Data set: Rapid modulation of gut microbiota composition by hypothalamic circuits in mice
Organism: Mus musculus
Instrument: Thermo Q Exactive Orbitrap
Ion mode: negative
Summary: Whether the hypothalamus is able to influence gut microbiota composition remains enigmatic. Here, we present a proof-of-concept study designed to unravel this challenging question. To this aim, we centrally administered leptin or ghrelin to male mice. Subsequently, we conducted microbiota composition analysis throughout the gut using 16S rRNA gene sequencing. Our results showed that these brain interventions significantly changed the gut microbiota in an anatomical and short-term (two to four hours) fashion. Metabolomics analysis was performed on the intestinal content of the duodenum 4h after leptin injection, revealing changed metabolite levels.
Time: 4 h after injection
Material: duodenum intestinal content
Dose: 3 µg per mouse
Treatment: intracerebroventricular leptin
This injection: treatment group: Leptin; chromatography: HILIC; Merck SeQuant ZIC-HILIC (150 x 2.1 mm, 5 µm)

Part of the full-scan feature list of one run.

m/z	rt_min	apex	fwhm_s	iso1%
145.063	4.82	7.7e4	20	-
88.989	4.82	7.4e4	20	-
410.168	4.82	7.1e4	20	-
236.060	4.82	6.5e4	13	-
69.009	4.82	6.4e4	39	-
138.032	4.82	6.1e4	49	-
166.052	4.82	5.6e4	20	-
63.993	4.82	5.4e4	42	-
163.062	4.82	5.3e4	29	-
125.073	4.82	5.2e4	13	-
134.977	4.82	5.1e4	20	-
415.162	4.82	4.9e4	26	-
155.000	4.87	8.0e5	33	8
259.022	4.87	3.6e5	16	-
99.010	4.87	2.8e5	23	-
143.000	4.87	2.6e5	23	-
155.875	4.87	2.2e5	20	-
241.012	4.87	1.8e5	20	-
261.019	4.87	1.1e5	20	-
167.057	4.87	1.1e5	10	-
380.175	4.87	9.7e4	23	-
161.047	4.87	9.7e4	39	-
128.984	4.87	9.6e4	33	-
105.017	4.87	9.4e4	42	-
740.522	4.87	9.4e4	16	-
332.147	4.87	9.1e4	13	-
208.986	4.87	9.0e4	23	-
190.019	4.87	8.6e4	26	-
363.130	4.87	8.0e4	16	-
325.184	4.87	6.9e4	39	-
138.972	4.87	6.8e4	49	-
403.198	4.87	6.7e4	42	-
136.993	4.87	6.6e4	26	-
243.009	4.87	6.5e4	16	-
137.000	4.87	6.0e4	62	-
268.031	4.87	5.5e4	20	-
195.034	4.87	5.4e4	20	-
189.005	4.87	5.3e4	16	-
158.011	4.87	5.1e4	23	-
528.299	4.87	4.6e4	26	-
251.041	4.87	4.3e4	39	-
229.087	4.87	4.1e4	130	-
88.005	4.87	4.0e4	85	-
570.311	4.93	8.6e5	23	31
134.866	4.93	6.2e5	23	-
556.332	4.93	4.3e5	16	27
231.932	4.93	3.5e5	26	-
136.864	4.93	3.3e5	23	-
530.279	4.93	3.2e5	20	37
337.039	4.93	2.8e5	20	17
411.108	4.93	2.6e5	13	-
440.170	4.93	2.6e5	13	-
204.070	4.93	2.1e5	42	-
297.046	4.93	2.1e5	36	15
738.508	4.93	2.0e5	16	40
211.002	4.93	2.0e5	16	-
237.026	4.93	1.9e5	33	-
191.020	4.93	1.8e5	33	-
392.175	4.93	1.7e5	16	-
706.313	4.93	1.7e5	16	45
185.014	4.93	1.7e5	23	-
392.139	4.93	1.6e5	20	-
245.114	4.93	1.6e5	13	-
296.982	4.93	1.4e5	58	-
126.954	4.93	1.3e5	16	-
664.338	4.93	1.3e5	13	-
122.977	4.93	1.3e5	29	-
72.993	4.93	1.3e5	33	-
80.966	4.93	1.2e5	16	-
218.013	4.93	1.1e5	26	-
166.016	4.93	1.1e5	42	-
243.992	4.93	9.7e4	23	-
110.977	4.93	9.7e4	26	-
145.015	4.93	8.4e4	42	-
152.987	4.93	8.4e4	26	-
153.024	4.93	8.3e4	13	-
175.014	4.93	8.2e4	33	-
265.148	4.93	8.0e4	16	-
185.016	4.93	7.7e4	16	-
213.000	4.93	7.6e4	26	-
189.024	4.93	7.4e4	20	-
159.067	4.93	6.3e4	42	-
438.127	4.93	6.2e4	13	-
330.131	4.93	6.2e4	33	-
232.932	4.93	5.4e4	13	-
154.027	4.93	5.3e4	23	-
305.013	4.93	3.2e4	23	-
90.993	4.93	2.9e4	20	-
66.010	4.98	4.6e5	68	-
175.026	4.98	3.6e5	52	-
375.131	4.98	3.0e5	16	-
291.099	4.98	2.7e5	20	-
255.088	4.98	2.2e5	16	-
111.010	4.98	1.6e5	52	-
159.031	4.98	1.0e5	23	-
73.030	4.98	7.0e4	88	-
196.977	4.98	6.6e4	26	-
84.944	4.98	4.1e4	52	-
756.342	5.04	4.5e5	20	35
523.108	5.04	1.6e5	13	-
255.010	5.04	1.4e5	58	-
140.037	5.04	1.3e5	23	-
183.005	5.04	1.0e5	39	-
182.974	5.04	7.6e4	52	-
310.932	5.04	6.8e4	36	-
228.052	5.04	5.6e4	29	-
102.021	5.04	5.5e4	140	-
126.930	5.04	4.7e4	140	-
221.002	5.04	4.1e4	36	-
139.016	5.04	3.7e4	23	-
333.094	5.09	7.3e5	16	18
357.055	5.09	6.7e5	13	-
487.132	5.09	5.4e5	13	-
371.006	5.09	3.8e5	13	-
200.057	5.09	2.8e5	16	-
373.002	5.09	2.8e5	13	-
539.181	5.09	2.6e5	16	22
91.991	5.09	2.1e5	20	-
527.164	5.09	2.0e5	13	-
110.026	5.09	1.9e5	20	-
244.059	5.09	1.5e5	20	-
61.986	5.09	1.4e5	23	-
72.268	5.09	1.2e5	13	-
328.079	5.09	1.0e5	16	-
60.767	5.09	7.0e4	13	-
407.257	5.09	5.9e4	20	-
122.026	5.09	5.8e4	33	-
302.045	5.14	3.8e5	16	-
187.004	5.14	3.4e5	20	-
197.032	5.14	3.2e5	16	-
664.304	5.14	1.9e5	16	-
108.021	5.14	1.9e5	16	-
265.019	5.14	1.7e5	13	-
65.998	5.14	1.6e5	13	-
278.969	5.14	1.6e5	13	-
298.062	5.14	1.4e5	16	-
189.001	5.14	1.1e5	13	-
126.032	5.14	9.5e4	23	-
362.103	5.14	9.3e4	20	-
714.510	5.14	9.2e4	26	-
84.264	5.14	9.0e4	16	-
274.023	5.14	5.1e4	55	-
338.055	5.14	4.9e4	29	-
313.238	5.14	4.2e4	124	-
232.001	5.14	3.9e4	29	-
150.977	5.20	1.3e5	16	-
74.037	5.20	5.1e4	16	-
514.301	5.25	9.1e5	36	-
68.996	5.25	8.9e5	13	-
112.991	5.25	6.5e4	29	-
155.047	5.31	7.8e4	23	-
182.923	5.31	6.4e4	117	-
137.000	5.31	4.7e4	82	-
137.037	5.31	4.5e4	23	-
230.998	5.36	4.0e5	91	-
239.997	5.36	3.9e5	45	-
134.019	5.36	2.7e5	36	-
182.998	5.36	2.6e5	42	-
182.978	5.36	1.2e5	36	-
236.053	5.36	8.9e4	16	-
246.992	5.36	5.0e4	29	-
125.037	5.36	3.5e4	85	-
132.993	5.42	7.7e5	26	-
132.869	5.42	5.6e5	29	-
134.866	5.42	3.7e5	29	-
251.079	5.42	1.7e5	13	-
366.985	5.42	1.0e5	245	-
180.992	5.42	8.2e4	13	-
401.157	5.42	5.6e4	13	-
155.875	5.42	4.6e4	19	-
136.976	5.42	2.7e4	13	-
375.276	5.42	2.6e4	23	-
136.864	5.47	1.6e5	26	-
193.018	5.52	6.2e4	26	-
185.057	5.52	5.7e4	16	-
311.168	5.52	3.8e4	19	-
90.991	5.52	3.7e4	55	-
453.304	5.52	3.6e4	19	-
700.503	5.52	3.1e4	23	-
91.001	5.58	5.5e5	29	-
158.083	5.58	5.6e4	98	-
241.001	5.58	5.4e4	39	-
71.795	5.58	3.6e4	32	-
168.982	5.63	1.2e5	19	-
277.998	5.68	8.4e4	32	-
513.979	5.68	6.7e4	26	-
244.986	5.68	3.5e4	26	-
513.972	5.74	1.2e5	29	-
145.063	5.74	3.1e4	62	-
192.068	5.74	2.3e4	26	-
473.146	5.79	3.9e5	13	-
515.248	5.79	2.6e5	23	-
408.090	5.79	1.5e5	16	-
391.155	5.79	9.6e4	19	-
514.604	5.79	9.5e4	16	-
515.236	5.79	9.3e4	32	-
188.036	5.79	5.2e4	16	-
128.574	5.85	6.3e5	29	-
515.319	5.85	3.5e5	32	-
128.825	5.85	1.7e5	26	-
